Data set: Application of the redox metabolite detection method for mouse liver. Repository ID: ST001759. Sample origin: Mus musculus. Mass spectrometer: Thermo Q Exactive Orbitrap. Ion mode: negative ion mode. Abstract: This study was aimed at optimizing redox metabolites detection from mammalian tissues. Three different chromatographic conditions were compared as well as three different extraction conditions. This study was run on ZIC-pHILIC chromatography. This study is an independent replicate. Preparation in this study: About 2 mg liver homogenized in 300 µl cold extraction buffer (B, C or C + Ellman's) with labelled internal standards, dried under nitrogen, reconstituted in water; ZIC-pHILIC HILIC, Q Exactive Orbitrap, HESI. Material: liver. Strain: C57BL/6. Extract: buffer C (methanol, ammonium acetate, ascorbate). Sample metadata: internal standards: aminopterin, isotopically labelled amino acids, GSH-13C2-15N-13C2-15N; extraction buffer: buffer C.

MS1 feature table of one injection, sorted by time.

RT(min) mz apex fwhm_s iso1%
13.16 166.958 2.2e4 35 -
13.16 105.056 2.1e4 53 -
13.20 254.015 2.7e4 13 -
13.20 196.929 2.1e4 13 -
13.20 74.025 2.1e4 28 -
13.20 187.061 2.1e4 24 -
13.23 145.087 2.1e4 20 -
13.23 376.861 2.1e4 22 -
13.27 162.960 1.5e5 83 -
13.27 351.057 9.2e4 4 -
13.27 175.017 3.1e4 9 -
13.27 310.878 3.0e4 60 -
13.27 255.901 2.2e4 11 -
13.31 194.082 3.3e4 137 -
13.31 199.134 2.2e4 124 -
13.33 346.056 3.9e4 15 -
13.33 340.125 2.3e4 13 -
13.34 306.898 2.6e4 5 -
13.34 295.885 2.4e4 27 -
13.38 320.896 3.2e4 26 -
13.42 134.973 3.0e4 44 -
13.45 297.883 2.2e4 5 -
13.45 187.061 2.2e4 15 -
13.49 80.965 1.2e5 47 -
13.49 96.978 7.2e4 48 -
13.49 296.883 2.9e4 22 -
13.53 166.054 8.3e4 479 -
13.53 239.140 3.6e4 26 -
13.53 93.019 3.3e4 22 -
13.53 166.958 2.9e4 20 -
13.53 141.019 2.7e4 85 -
13.53 253.002 2.6e4 8 -
13.53 132.868 2.2e4 33 -
13.53 125.061 2.1e4 31 -
13.56 133.014 1.9e5 9 -
13.56 124.007 1.9e5 28 -
13.56 351.057 1.7e5 4 -
13.56 286.060 1.1e5 6 -
13.56 171.007 9.6e4 9 -
13.56 346.056 8.3e4 4 -
13.56 145.014 8.0e4 152 -
13.56 142.051 2.8e4 80 -
13.56 117.056 2.6e4 129 -
13.56 367.052 2.5e4 7 -
13.60 100.986 2.0e5 37 -
13.60 394.851 2.7e4 31 -
13.60 235.954 2.7e4 25 -
13.64 328.880 7.3e4 68 -
13.64 323.146 3.0e4 21 -
13.64 179.989 2.1e4 13 -
13.64 130.051 2.1e4 37 -
13.67 351.058 3.9e4 7 -
13.74 280.905 3.0e4 7 -
13.74 400.869 2.5e4 59 -
13.74 166.023 2.3e4 9 -
13.74 159.103 2.1e4 59 -
13.82 351.057 5.0e4 3 -
13.82 286.060 3.8e4 6 -
13.82 253.002 2.3e4 7 -
13.85 94.993 9.6e4 124 -
13.89 220.936 3.0e4 22 -
13.93 312.915 3.2e4 15 -
13.96 78.959 3.9e4 85 -
13.96 166.023 2.1e4 20 -
14.00 157.051 2.4e4 138 -
14.00 201.113 2.3e4 24 -
14.00 207.139 2.1e4 14 -
14.00 172.917 2.1e4 39 -
14.05 100.986 1.9e5 27 -
14.05 170.997 2.1e4 27 -
14.07 291.055 3.5e4 21 -
14.08 96.978 7.4e4 29 -
14.08 285.038 5.1e4 22 -
14.08 294.135 3.2e4 19 -
14.08 96.985 2.4e4 18 -
14.08 397.020 2.4e4 18 -
14.10 351.010 5.2e4 16 -
14.10 219.066 4.9e4 20 -
14.12 391.003 3.8e4 24 -
14.13 162.960 1.6e5 44 -
14.13 313.186 1.3e5 19 18
14.13 185.091 7.9e4 24 -
14.13 319.064 4.4e4 15 -
14.13 203.089 3.6e4 25 -
14.13 294.180 3.4e4 4 -
14.13 159.066 3.3e4 202 -
14.13 230.076 3.0e4 28 -
14.13 456.974 2.6e4 6 -
14.13 243.081 2.6e4 8 -
14.13 213.143 2.6e4 22 -
14.13 166.958 2.5e4 49 -
14.13 159.103 2.2e4 39 -
14.15 80.965 1.2e5 11 -
14.15 357.027 3.5e4 22 -
14.15 221.182 2.6e4 6 -
14.15 126.020 2.5e4 27 -
14.15 207.139 2.1e4 36 -
14.17 462.992 2.1e4 9 -
14.18 174.017 2.8e4 26 -
14.20 265.057 2.1e4 17 -
14.23 306.167 2.8e4 6 -
14.23 125.900 2.2e4 12 -
14.23 254.982 2.1e4 15 -
14.23 125.097 2.1e4 29 -
14.28 235.121 5.1e4 166 -
14.28 244.167 3.8e4 20 -
14.28 93.019 3.0e4 21 -
14.28 187.061 2.4e4 35 -
14.35 194.082 3.0e4 225 -
14.35 306.898 2.4e4 9 -
14.35 163.113 2.4e4 45 -
14.35 96.985 2.2e4 21 -
14.38 108.046 2.3e4 29 -
14.38 133.066 2.2e4 37 -
14.40 254.016 3.2e4 6 -
14.40 165.997 2.7e4 17 -
14.40 151.077 2.3e4 47 -
14.40 127.004 2.1e4 24 -
14.43 80.965 1.4e5 39 -
14.45 204.913 6.3e4 384 -
14.45 198.954 6.0e4 366 -
14.45 199.098 3.0e4 201 -
14.45 132.868 3.0e4 27 -
14.45 131.071 2.8e4 63 -
14.48 162.960 1.5e5 68 -
14.48 140.966 4.6e4 356 -
14.48 220.147 3.7e4 13 -
14.48 134.866 2.4e4 15 -
14.50 114.020 2.3e4 107 -
14.50 278.881 2.1e4 3 -
14.52 346.056 1.9e5 4 -
14.52 611.147 1.0e5 3 -
14.52 306.077 3.8e4 6 -
14.52 323.029 2.6e4 8 -
14.53 133.014 1.5e5 5 -
14.53 127.040 2.6e4 60 -
14.55 305.069 3.5e4 5 -
14.55 171.007 1.1e5 6 -
14.55 295.885 3.5e4 11 -
14.55 278.999 3.3e4 5 -
14.55 253.002 3.1e4 5 -
14.55 86.000 2.9e4 21 -
14.55 212.075 2.2e4 6 -
14.55 119.035 2.1e4 26 -
14.55 213.143 2.1e4 54 -
14.58 174.017 2.9e4 38 -
14.58 138.942 2.3e4 17 -
14.58 221.182 2.1e4 6 -
14.60 235.954 2.3e4 5 -
14.63 130.051 2.2e4 50 -
14.65 277.145 2.2e4 15 -
14.70 124.007 1.6e5 6 -
14.70 133.014 1.4e5 11 -
14.70 297.883 2.9e4 6 -
14.70 201.113 2.4e4 12 -
14.70 305.069 2.2e4 7 -
14.73 351.057 2.0e5 5 15
14.73 286.060 1.3e5 5 -
14.73 359.043 4.5e4 7 -
14.73 371.084 3.3e4 8 -
14.73 220.936 2.7e4 11 -
14.73 332.063 2.5e4 9 -
14.73 341.073 2.1e4 5 -
14.73 316.894 2.1e4 4 -
14.73 114.056 2.1e4 30 -
14.75 163.113 2.2e4 30 -
14.78 351.057 1.7e5 3 -
14.78 346.056 9.2e4 3 12
14.78 340.125 4.5e4 8 -
14.78 207.139 2.2e4 8 -
14.83 276.932 2.3e4 9 -
14.83 132.868 2.1e4 18 -
14.86 122.025 7.2e4 673 -
14.86 173.105 3.0e4 21 -
14.86 148.962 2.9e4 21 -
14.86 190.919 2.4e4 48 -
14.86 133.066 2.1e4 9 -
14.88 94.993 1.2e5 56 -
14.88 112.999 2.2e4 27 -
14.91 286.060 1.4e5 7 9
14.91 359.043 4.6e4 7 -
14.91 188.057 2.7e4 6 -
14.91 278.999 2.5e4 7 -
14.93 332.063 3.1e4 7 -
14.93 351.057 1.9e5 7 15
14.93 133.014 1.1e5 8 -
14.93 171.007 7.4e4 9 -
14.93 175.017 5.7e4 8 -
14.93 127.004 2.7e4 23 -
14.93 145.062 2.7e4 8 -
14.93 371.084 2.4e4 6 -
14.95 611.148 3.6e4 7 -
14.95 340.125 3.4e4 8 -
14.96 128.035 1.5e5 119 -
14.96 235.905 2.1e4 4 -
14.96 159.030 2.1e4 17 -
14.98 346.056 1.0e5 8 11
14.98 367.053 2.8e4 9 -
14.98 162.093 2.6e4 9 -
14.98 125.061 2.2e4 11 -
